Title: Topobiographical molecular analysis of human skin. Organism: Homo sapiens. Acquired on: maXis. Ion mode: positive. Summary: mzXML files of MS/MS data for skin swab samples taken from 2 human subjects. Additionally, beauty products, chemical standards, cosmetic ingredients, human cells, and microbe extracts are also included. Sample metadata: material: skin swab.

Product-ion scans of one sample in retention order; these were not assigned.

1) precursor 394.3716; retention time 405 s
m_z = { 99.118, 107.070, 113.131, 133.087, 146.091, 151.096, 177.113, 183.210, 195.123, 196.125, 221.130, 296.182, 306.130, 307.133, 334.172, 353.182, 377.325, 378.326 };
I = { 36, 47, 41, 364, 33, 33, 136, 88, 1000, 75, 31, 34, 70, 47, 34, 36, 665, 208 };

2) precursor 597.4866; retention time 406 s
m_z = { 117.092, 127.149, 133.085, 177.111, 183.214, 221.138, 256.235, 265.165, 271.264, 283.176, 309.187, 315.291, 321.236, 327.192, 353.214, 415.257, 416.256, 595.418 };
I = { 286, 292, 803, 979, 489, 422, 258, 429, 1000, 238, 463, 299, 279, 258, 299, 435, 415, 238 };

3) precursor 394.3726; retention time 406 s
m_z = { 133.086, 151.095, 177.112, 195.123, 196.126, 377.326, 378.329 };
I = { 127, 47, 53, 1000, 70, 343, 117 };

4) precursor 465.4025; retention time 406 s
m_z = { 127.148, 133.086, 134.092, 177.112, 183.211, 221.140, 227.235, 239.147, 265.168, 271.261, 283.175, 284.180, 308.147, 315.290, 348.250, 405.312, 421.353, 428.286 };
I = { 178, 723, 102, 353, 197, 107, 92, 100, 80, 134, 1000, 131, 92, 83, 68, 75, 97, 75 };

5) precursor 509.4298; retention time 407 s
m_z = { 87.944, 133.086, 143.112, 151.096, 177.110, 181.203, 183.212, 191.142, 221.137, 227.235, 271.265, 283.171, 297.189, 315.286, 327.203, 328.203, 421.346, 439.393 };
I = { 64, 670, 91, 60, 345, 66, 124, 84, 285, 124, 75, 91, 62, 144, 1000, 175, 130, 62 };

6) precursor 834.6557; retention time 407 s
m_z = { 133.084, 135.097, 161.096, 175.097, 177.115, 266.179, 316.289, 320.161, 353.215, 367.023, 443.885, 471.900, 635.383, 639.352, 817.589, 818.591, 819.609, 832.131 };
I = { 266, 221, 221, 381, 221, 212, 212, 230, 266, 212, 221, 257, 239, 212, 1000, 478, 345, 248 };

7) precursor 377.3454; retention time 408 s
m_z = { 89.061, 107.069, 108.077, 113.129, 127.156, 133.085, 137.129, 151.095, 177.113, 195.124, 196.132, 197.123, 209.116, 271.256, 277.008, 281.240, 330.298, 363.254 };
I = { 45, 99, 43, 47, 42, 173, 54, 182, 197, 1000, 70, 43, 51, 60, 74, 49, 43, 51 };

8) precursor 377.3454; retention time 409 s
m_z = { 107.071, 111.011, 113.068, 113.137, 114.970, 133.086, 141.159, 151.098, 165.042, 177.110, 183.208, 185.135, 195.123, 196.126, 222.976, 287.261, 295.139, 297.134 };
I = { 66, 35, 35, 45, 43, 438, 59, 59, 40, 111, 48, 40, 1000, 111, 40, 35, 38, 35 };

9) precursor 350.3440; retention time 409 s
m_z = { 127.152, 133.085, 141.159, 150.827, 151.097, 152.099, 183.210, 230.168, 272.273, 333.299, 334.304 };
I = { 35, 160, 44, 33, 1000, 111, 69, 31, 32, 318, 104 };

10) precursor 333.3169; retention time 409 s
m_z = { 105.033, 107.085, 108.073, 109.099, 113.095, 113.133, 127.150, 133.082, 134.089, 147.119, 149.060, 150.065, 151.096, 152.098, 164.073, 195.133, 209.130, 254.260 };
I = { 106, 43, 67, 61, 45, 110, 47, 96, 47, 41, 1000, 159, 351, 53, 43, 51, 43, 53 };

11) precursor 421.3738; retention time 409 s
m_z = { 133.085, 134.088, 151.101, 157.014, 177.111, 183.209, 195.123, 213.069, 217.033, 239.149, 240.152, 273.100, 294.131, 315.284, 345.280, 355.283, 377.328, 379.163 };
I = { 523, 88, 147, 211, 302, 147, 421, 130, 95, 1000, 256, 235, 95, 112, 88, 84, 98, 84 };

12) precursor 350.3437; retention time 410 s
m_z = { 93.070, 113.133, 127.147, 133.085, 141.161, 147.134, 151.097, 151.128, 152.100, 203.181, 235.041, 271.257, 289.270, 311.259, 333.299, 334.304, 335.308, 338.260 };
I = { 38, 48, 114, 191, 38, 45, 1000, 43, 134, 41, 41, 40, 46, 62, 539, 194, 64, 41 };

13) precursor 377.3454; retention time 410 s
m_z = { 107.070, 125.129, 127.147, 127.163, 133.087, 139.148, 141.161, 151.095, 177.113, 195.123, 196.125, 197.123, 217.147, 281.248, 282.238, 315.288, 331.731, 337.120 };
I = { 165, 76, 89, 107, 323, 96, 72, 151, 100, 1000, 192, 76, 100, 127, 76, 86, 93, 79 };

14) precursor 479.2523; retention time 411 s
m_z = { 133.085, 177.109, 183.213, 195.124, 221.138, 252.169, 271.260, 279.144, 283.175, 284.174, 315.287, 377.325, 399.306, 400.313, 444.388, 453.166, 465.378, 466.380 };
I = { 123, 133, 65, 33, 51, 31, 82, 38, 592, 64, 38, 45, 134, 34, 33, 33, 1000, 116 };

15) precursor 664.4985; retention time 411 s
m_z = { 107.083, 121.113, 154.093, 161.130, 225.167, 321.230, 325.195, 326.212, 327.202, 337.111, 365.135, 366.143, 431.241, 485.262, 644.509, 661.432, 662.203, 662.377 };
I = { 111, 127, 127, 143, 122, 116, 217, 159, 122, 148, 1000, 206, 127, 122, 164, 138, 132, 132 };

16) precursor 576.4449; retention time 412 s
m_z = { 105.070, 154.009, 170.089, 183.042, 213.166, 241.217, 294.126, 300.858, 308.151, 315.186, 316.179, 365.135, 413.381, 522.371, 522.403, 534.337, 557.400, 569.127 };
I = { 387, 387, 403, 387, 403, 1000, 693, 532, 419, 451, 693, 580, 903, 419, 403, 710, 403, 435 };

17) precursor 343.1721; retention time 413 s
m_z = { 105.033, 106.037, 119.000, 140.993, 151.145, 155.039, 163.075, 201.170, 203.022, 208.142, 216.079, 217.153, 229.203, 240.230, 267.013, 322.692, 327.201, 340.721 };
I = { 625, 148, 56, 56, 64, 61, 1000, 56, 56, 67, 56, 61, 73, 64, 73, 61, 61, 70 };

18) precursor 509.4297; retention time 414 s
m_z = { 133.085, 134.094, 143.103, 147.118, 177.112, 183.208, 203.182, 219.180, 235.160, 257.269, 265.165, 271.258, 284.180, 315.283, 327.202, 328.201, 378.184, 455.357 };
I = { 548, 108, 100, 108, 280, 180, 108, 148, 100, 120, 244, 108, 180, 272, 1000, 168, 104, 144 };

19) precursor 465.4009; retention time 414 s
m_z = { 113.132, 125.134, 133.086, 170.058, 177.113, 183.211, 202.130, 236.072, 239.153, 265.165, 271.264, 283.175, 284.180, 285.175, 297.138, 307.185, 413.220, 445.348 };
I = { 87, 97, 270, 97, 493, 317, 90, 83, 140, 110, 140, 1000, 130, 110, 87, 87, 83, 90 };

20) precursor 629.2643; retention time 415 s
m_z = { 105.034, 124.079, 125.057, 127.145, 147.117, 163.077, 191.088, 202.091, 220.120, 287.126, 292.080, 298.176, 337.103, 338.107, 348.309, 392.213, 559.331, 626.453 };
I = { 614, 546, 546, 523, 591, 546, 523, 568, 591, 546, 614, 682, 1000, 704, 546, 546, 568, 546 };

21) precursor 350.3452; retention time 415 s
m_z = { 115.049, 125.100, 127.148, 133.085, 151.096, 152.100, 165.124, 171.139, 183.212, 233.066, 251.207, 286.130, 303.183, 304.181, 309.234, 331.259, 333.299, 334.302 };
I = { 34, 32, 48, 166, 1000, 109, 40, 32, 74, 34, 34, 34, 32, 33, 32, 56, 290, 71 };

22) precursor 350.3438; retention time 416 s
m_z = { 107.071, 127.149, 133.084, 137.136, 151.096, 152.101, 167.143, 183.211, 208.139, 272.273, 309.206, 331.258, 332.260, 333.301, 334.300, 335.293 };
I = { 32, 33, 76, 36, 1000, 138, 30, 52, 36, 30, 36, 48, 32, 159, 84, 44 };

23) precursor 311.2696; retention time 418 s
m_z = { 109.103, 145.107, 149.060, 202.954, 207.133, 250.177, 257.200, 266.195, 268.168, 269.248, 284.206, 289.097, 293.277, 296.261, 296.679, 300.706, 301.179, 309.239 };
I = { 600, 600, 550, 550, 600, 675, 800, 600, 600, 775, 700, 600, 975, 725, 575, 600, 600, 1000 };

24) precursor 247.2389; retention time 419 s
m_z = { 101.073, 103.073, 117.091, 131.104, 131.124, 135.113, 139.111, 149.128, 173.162, 188.153, 189.120, 191.173, 193.119, 209.182, 223.151, 229.216, 230.220, 231.191 };
I = { 71, 71, 56, 100, 74, 62, 59, 62, 76, 62, 65, 62, 56, 68, 82, 1000, 238, 68 };

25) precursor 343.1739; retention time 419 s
m_z = { 105.035, 107.044, 109.103, 113.979, 118.078, 120.956, 132.103, 163.074, 164.080, 165.081, 177.163, 296.299, 302.207, 307.263, 334.140, 337.169, 341.202, 341.267 };
I = { 415, 49, 39, 41, 45, 43, 77, 1000, 204, 41, 54, 43, 47, 82, 43, 45, 58, 62 };

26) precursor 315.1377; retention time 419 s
m_z = { 105.034, 119.050, 123.111, 149.060, 150.063, 151.067, 177.094, 179.159, 225.226, 267.172, 273.177, 276.198, 277.253, 279.238, 286.184, 297.268, 303.179, 312.350 };
I = { 595, 75, 91, 1000, 345, 274, 79, 87, 83, 83, 163, 79, 83, 79, 95, 83, 127, 95 };

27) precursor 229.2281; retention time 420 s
m_z = { 95.087, 97.062, 103.075, 109.098, 117.092, 121.102, 123.117, 125.097, 129.092, 131.107, 135.118, 139.111, 145.126, 153.126, 167.147, 173.155, 189.043, 191.181 };
I = { 440, 201, 1000, 195, 466, 214, 252, 239, 220, 371, 270, 258, 327, 409, 252, 390, 182, 352 };

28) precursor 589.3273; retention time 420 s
m_z = { 142.939, 211.044, 239.089, 267.166, 282.127, 283.127, 284.883, 285.173, 297.119, 337.101, 439.305, 469.353, 485.342, 510.335, 546.355, 547.330, 569.373, 571.403 };
I = { 611, 337, 474, 358, 579, 421, 326, 358, 347, 1000, 326, 316, 463, 484, 537, 358, 305, 295 };

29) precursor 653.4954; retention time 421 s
m_z = { 336.999, 337.104, 338.108, 365.141, 366.134, 644.943, 645.952 };
I = { 32, 1000, 169, 48, 31, 39, 32 };

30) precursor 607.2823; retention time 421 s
m_z = { 105.033, 133.087, 163.074, 164.078, 165.079, 201.119, 216.088, 221.117, 254.146, 366.143, 427.175, 428.178, 431.380, 443.361, 509.406, 526.434, 531.382, 605.267 };
I = { 327, 68, 1000, 94, 62, 62, 65, 135, 68, 94, 70, 68, 62, 62, 88, 216, 257, 83 };

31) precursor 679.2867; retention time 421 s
m_z = { 124.079, 141.135, 163.071, 176.029, 192.178, 207.179, 229.815, 247.139, 337.106, 338.107, 339.104, 365.136, 366.138, 366.208, 407.339, 528.368, 667.457, 668.464 };
I = { 47, 53, 68, 49, 43, 47, 51, 45, 731, 136, 76, 1000, 253, 45, 49, 53, 45, 45 };

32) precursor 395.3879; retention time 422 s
m_z = { 105.070, 129.071, 131.088, 133.087, 135.116, 141.168, 145.102, 147.114, 159.118, 177.112, 195.122, 197.127, 201.163, 215.180, 255.209, 289.289, 377.325, 378.328 };
I = { 99, 86, 95, 130, 86, 84, 178, 145, 214, 148, 566, 84, 88, 95, 90, 112, 1000, 174 };

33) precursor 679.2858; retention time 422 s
m_z = { 121.104, 126.064, 144.978, 160.993, 197.018, 337.105, 338.107, 347.964, 365.136, 366.139, 366.753, 368.133, 402.191, 471.364, 558.407, 559.401, 675.681, 677.350 };
I = { 40, 47, 40, 41, 48, 696, 128, 48, 1000, 311, 43, 45, 43, 41, 62, 62, 40, 180 };

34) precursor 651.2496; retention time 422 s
m_z = { 175.107, 177.121, 222.961, 291.285, 299.165, 306.266, 311.256, 337.104, 338.109, 365.135, 366.142, 473.767, 483.360, 553.447, 570.465, 571.455, 575.415, 644.937 };
I = { 40, 38, 40, 45, 42, 43, 71, 1000, 283, 82, 85, 40, 43, 45, 73, 94, 113, 54 };

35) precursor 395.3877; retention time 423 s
m_z = { 105.068, 119.085, 131.086, 133.088, 145.102, 157.100, 159.118, 161.133, 173.133, 195.123, 241.195, 255.207, 261.260, 275.271, 289.292, 301.294, 377.324, 378.328 };
I = { 155, 151, 241, 233, 353, 149, 285, 203, 165, 1000, 213, 243, 149, 187, 155, 153, 693, 327 };

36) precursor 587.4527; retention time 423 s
m_z = { 102.066, 117.089, 122.069, 124.080, 133.086, 153.093, 166.094, 177.114, 219.810, 333.193, 350.785, 365.131, 441.254, 480.796, 508.288, 578.910, 579.408, 579.912 };
I = { 309, 330, 258, 454, 887, 278, 268, 464, 299, 330, 268, 371, 299, 330, 258, 1000, 670, 887 };

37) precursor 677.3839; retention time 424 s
m_z = { 109.063, 111.080, 142.934, 149.061, 164.079, 199.013, 207.119, 250.231, 337.103, 338.109, 365.135, 366.137, 483.380, 557.417, 597.462, 624.935, 674.388, 675.457 };
I = { 55, 40, 56, 66, 38, 35, 33, 51, 493, 87, 1000, 117, 38, 82, 35, 42, 35, 55 };

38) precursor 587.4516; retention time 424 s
m_z = { 133.086, 155.099, 185.121, 347.260, 365.138, 382.092, 435.232, 437.832, 461.253, 506.931, 510.415, 521.249, 578.910, 580.415, 581.395, 581.884, 584.311, 585.345 };
I = { 1000, 338, 352, 338, 521, 338, 352, 324, 352, 324, 338, 352, 521, 549, 690, 436, 366, 338 };

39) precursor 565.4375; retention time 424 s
m_z = { 102.067, 133.087, 166.091, 177.111, 254.143, 289.165, 329.305, 459.282, 469.348, 556.896, 557.057, 557.397, 557.896, 558.407, 559.374, 559.880, 560.883, 563.401 };
I = { 123, 233, 114, 267, 123, 110, 148, 182, 114, 1000, 119, 687, 242, 186, 157, 381, 119, 114 };

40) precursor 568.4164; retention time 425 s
m_z = { 133.086, 232.027, 286.217, 322.200, 330.315, 443.295, 450.289, 458.660, 556.895, 557.399, 557.901, 558.402, 559.371, 559.872, 560.380, 565.411, 565.911, 566.410 };
I = { 187, 86, 89, 86, 86, 127, 89, 95, 467, 397, 254, 98, 311, 171, 143, 755, 1000, 559 };

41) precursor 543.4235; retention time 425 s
m_z = { 124.080, 133.086, 177.108, 333.193, 337.104, 421.234, 433.925, 467.332, 498.485, 507.275, 534.881, 535.386, 535.884, 536.389, 537.364, 537.864, 538.368, 540.424 };
I = { 64, 117, 79, 72, 86, 84, 79, 72, 61, 62, 1000, 402, 134, 116, 231, 145, 79, 66 };

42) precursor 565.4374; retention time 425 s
m_z = { 133.085, 177.113, 305.160, 325.198, 333.201, 425.373, 471.671, 510.590, 521.244, 525.297, 548.389, 556.892, 557.396, 558.931, 559.371, 559.874, 560.371, 562.375 };
I = { 408, 218, 183, 190, 183, 275, 169, 169, 169, 176, 169, 1000, 401, 176, 310, 528, 169, 169 };

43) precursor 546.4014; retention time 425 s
m_z = { 102.064, 133.085, 177.117, 197.082, 252.163, 285.278, 329.302, 337.104, 349.795, 534.882, 535.386, 537.364, 537.858, 538.355, 543.395, 543.899, 544.404, 544.895 };
I = { 97, 207, 154, 74, 105, 63, 122, 211, 68, 348, 333, 188, 103, 91, 882, 1000, 181, 120 };

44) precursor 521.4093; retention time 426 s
m_z = { 133.085, 177.109, 295.686, 327.763, 330.236, 353.218, 365.133, 406.746, 417.238, 448.080, 463.258, 504.860, 512.871, 513.372, 513.871, 515.348, 515.854, 516.353 };
I = { 238, 106, 89, 94, 85, 83, 63, 71, 83, 65, 94, 83, 1000, 764, 191, 329, 197, 148 };

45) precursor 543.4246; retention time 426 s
m_z = { 102.069, 124.081, 131.072, 133.087, 155.173, 177.121, 221.141, 265.155, 270.724, 313.279, 316.235, 317.708, 328.761, 337.100, 519.675, 534.883, 535.384, 537.362 };
I = { 446, 231, 315, 531, 215, 361, 254, 215, 208, 215, 231, 346, 208, 246, 246, 1000, 800, 246 };

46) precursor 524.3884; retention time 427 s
m_z = { 133.084, 177.111, 227.164, 229.197, 298.167, 329.310, 415.267, 491.364, 512.872, 513.371, 513.871, 515.348, 515.848, 516.353, 521.384, 521.884, 522.390, 522.888 };
I = { 192, 203, 85, 78, 120, 90, 124, 87, 471, 463, 105, 443, 173, 79, 1000, 875, 452, 79 };

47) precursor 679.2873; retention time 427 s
m_z = { 160.973, 178.981, 199.033, 199.067, 207.141, 224.138, 225.158, 234.063, 337.104, 338.107, 359.033, 365.136, 366.138, 367.139, 485.144, 543.981, 567.245, 677.479 };
I = { 35, 35, 35, 35, 32, 41, 32, 40, 595, 183, 34, 1000, 228, 154, 34, 38, 38, 53 };

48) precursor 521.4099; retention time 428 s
m_z = { 150.911, 151.104, 159.101, 254.151, 329.307, 371.791, 414.759, 415.264, 417.241, 457.172, 459.193, 461.804, 504.860, 512.871, 513.374, 513.871, 515.352, 515.849 };
I = { 113, 149, 136, 122, 131, 127, 172, 199, 195, 136, 136, 118, 131, 1000, 507, 308, 253, 253 };

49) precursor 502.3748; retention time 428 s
m_z = { 133.085, 166.094, 352.250, 384.234, 395.226, 421.194, 439.208, 482.347, 490.857, 491.356, 491.859, 492.375, 493.334, 493.836, 494.338, 499.371, 499.870, 500.375 };
I = { 290, 141, 118, 162, 328, 426, 221, 131, 1000, 621, 387, 169, 646, 672, 269, 810, 605, 418 };

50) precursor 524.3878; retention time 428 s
m_z = { 162.990, 189.163, 197.080, 199.124, 252.172, 264.999, 329.313, 459.176, 504.360, 512.867, 513.373, 515.347, 515.847, 521.211, 521.382, 521.885, 522.391, 522.887 };
I = { 233, 379, 224, 362, 293, 250, 241, 284, 233, 897, 405, 509, 457, 267, 1000, 853, 552, 362 };

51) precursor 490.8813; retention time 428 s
m_z = { 123.115, 133.085, 177.110, 199.128, 199.210, 233.191, 243.151, 265.169, 285.275, 327.763, 330.237, 349.773, 374.262, 384.236, 392.752, 469.338, 482.342, 489.354 };
I = { 438, 594, 1000, 422, 438, 438, 860, 687, 703, 531, 438, 438, 453, 625, 453, 438, 641, 625 };

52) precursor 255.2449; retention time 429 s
m_z = { 97.102, 107.086, 109.102, 111.117, 121.100, 125.097, 135.117, 137.133, 139.113, 140.114, 149.134, 153.126, 163.075, 163.148, 167.142, 219.210, 220.212, 237.221 };
I = { 286, 188, 195, 226, 298, 233, 609, 296, 476, 145, 371, 406, 175, 278, 301, 1000, 190, 529 };

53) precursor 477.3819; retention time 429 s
m_z = { 117.090, 133.087, 178.119, 221.139, 333.181, 349.783, 370.735, 373.208, 458.366, 460.335, 460.821, 468.844, 469.345, 469.844, 470.343, 471.319, 471.822, 472.324 };
I = { 68, 117, 74, 56, 73, 74, 182, 86, 49, 108, 144, 1000, 396, 193, 178, 177, 218, 91 };

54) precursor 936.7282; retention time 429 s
m_z = { 111.116, 115.081, 133.084, 134.094, 151.111, 159.119, 177.112, 179.130, 197.233, 222.994, 226.056, 295.198, 373.322, 454.258, 678.936, 895.606, 919.667, 920.657 };
I = { 248, 284, 294, 376, 248, 220, 229, 239, 376, 211, 284, 211, 211, 239, 220, 294, 1000, 275 };

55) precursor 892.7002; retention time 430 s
m_z = { 133.085, 160.986, 177.114, 178.117, 265.165, 314.233, 329.304, 466.331, 604.332, 636.304, 727.256, 768.105, 802.916, 874.765, 875.626, 876.635, 877.625, 886.679 };
I = { 540, 240, 450, 240, 270, 250, 360, 270, 280, 280, 260, 250, 270, 250, 1000, 420, 320, 240 };

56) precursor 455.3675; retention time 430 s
m_z = { 133.087, 177.115, 221.132, 254.146, 285.281, 325.289, 340.204, 437.250, 438.324, 439.354, 446.830, 447.332, 447.836, 448.331, 449.307, 449.809, 450.314, 453.305 };
I = { 129, 93, 95, 106, 148, 91, 106, 100, 157, 95, 1000, 598, 148, 95, 699, 441, 114, 108 };

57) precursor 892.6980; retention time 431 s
m_z = { 123.084, 126.863, 131.072, 181.091, 219.121, 223.151, 276.231, 283.017, 285.275, 501.715, 526.182, 535.334, 543.726, 614.782, 642.050, 875.638, 876.648, 890.578 };
I = { 439, 544, 421, 404, 456, 421, 491, 421, 719, 491, 509, 474, 421, 439, 474, 1000, 930, 544 };

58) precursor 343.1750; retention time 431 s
m_z = { 105.033, 127.107, 159.019, 163.075, 164.079, 177.131, 195.094, 267.010, 276.162, 278.208, 295.181, 300.300, 304.260, 309.276, 311.201, 327.274, 328.292, 341.278 };
I = { 578, 45, 47, 1000, 117, 54, 54, 45, 54, 63, 45, 59, 45, 65, 45, 45, 52, 70 };

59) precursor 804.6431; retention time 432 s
m_z = { 117.089, 133.086, 177.111, 178.114, 221.140, 293.181, 294.180, 309.188, 311.188, 312.195, 329.201, 471.218, 547.403, 548.405, 549.414, 787.578, 788.572, 789.589 };
I = { 155, 584, 356, 137, 253, 326, 296, 176, 962, 421, 185, 159, 348, 318, 193, 1000, 391, 223 };

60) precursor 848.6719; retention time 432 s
m_z = { 133.086, 152.031, 177.125, 219.112, 265.160, 285.273, 293.172, 309.183, 349.989, 461.385, 487.222, 584.989, 593.448, 606.306, 642.957, 703.141, 831.607, 832.598 };
I = { 337, 272, 543, 261, 402, 598, 424, 315, 261, 282, 272, 315, 511, 272, 261, 261, 1000, 935 };
